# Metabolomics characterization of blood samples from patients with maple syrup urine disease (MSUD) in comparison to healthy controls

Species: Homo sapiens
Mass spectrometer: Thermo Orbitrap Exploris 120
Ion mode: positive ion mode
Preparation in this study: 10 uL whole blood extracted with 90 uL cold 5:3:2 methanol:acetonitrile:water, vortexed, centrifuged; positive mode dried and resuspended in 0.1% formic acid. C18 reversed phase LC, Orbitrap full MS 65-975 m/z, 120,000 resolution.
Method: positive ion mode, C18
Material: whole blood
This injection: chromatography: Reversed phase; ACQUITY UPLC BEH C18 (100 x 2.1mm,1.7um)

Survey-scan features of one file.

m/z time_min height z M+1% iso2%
176.0321 7.71 2.7e6 - - -
197.0786 7.71 2.1e6 - - -
102.0341 7.72 1.5e7 - - -
283.0191 7.72 8.1e6 - - -
205.0583 7.72 2.8e6 - - -
234.9884 7.72 1.6e6 - - -
303.0539 7.72 1.5e6 - - -
156.0380 7.72 1.4e6 - - -
190.1010 7.72 1.8e6 - - -
186.0358 7.73 2.0e6 - - -
273.9737 7.73 1.9e6 - - -
161.0835 7.73 1.8e6 - - -
74.0969 7.73 1.4e6 - - -
223.9388 7.73 1.3e6 - - -
226.9914 7.73 1.2e6 - - -
111.0393 7.74 5.0e6 - - -
94.0419 7.74 4.7e6 - - -
89.1158 7.74 1.2e6 - - -
169.0259 7.74 1.2e6 - - -
266.9865 7.75 4.7e6 - - -
151.0428 7.75 2.8e6 - - -
271.9765 7.75 2.2e6 - - -
156.9838 7.75 1.3e6 - - -
94.0489 7.75 4.0e6 - - -
137.0213 7.75 1.4e6 - - -
258.9885 7.75 1.3e6 - - -
102.0916 7.76 1.3e7 - - -
192.0939 7.76 1.4e6 - - -
265.2518 7.77 1.1e6 - - -
221.9416 7.78 1.7e6 - - -
95.5427 7.78 1.6e6 - - -
139.5271 7.79 5.7e6 - - -
170.1078 7.79 1.9e6 - - -
163.0350 7.79 1.2e6 - - -
79.0184 7.79 1.2e6 - - -
104.0614 7.79 7.1e6 - - -
254.2471 7.79 8.0e5 - - -
95.0474 7.82 3.8e6 - - -
123.0425 7.82 1.4e6 - - -
94.0645 7.85 1.1e6 - - -
103.5510 7.85 9.7e5 - - -
134.0422 7.85 8.6e5 - - -
240.9526 7.85 8.0e5 - - -
142.0532 7.86 1.3e6 - - -
73.0285 7.86 9.0e5 - - -
112.0683 7.87 8.4e5 - - -
91.5432 7.88 7.5e6 - - -
95.5427 7.88 8.2e5 - - -
114.0914 7.89 9.5e6 - - -
95.0487 7.90 1.4e6 - - -
102.0916 7.92 1.1e7 - - -
192.0940 7.92 9.0e5 - - -
88.0761 7.95 6.2e6 - - -
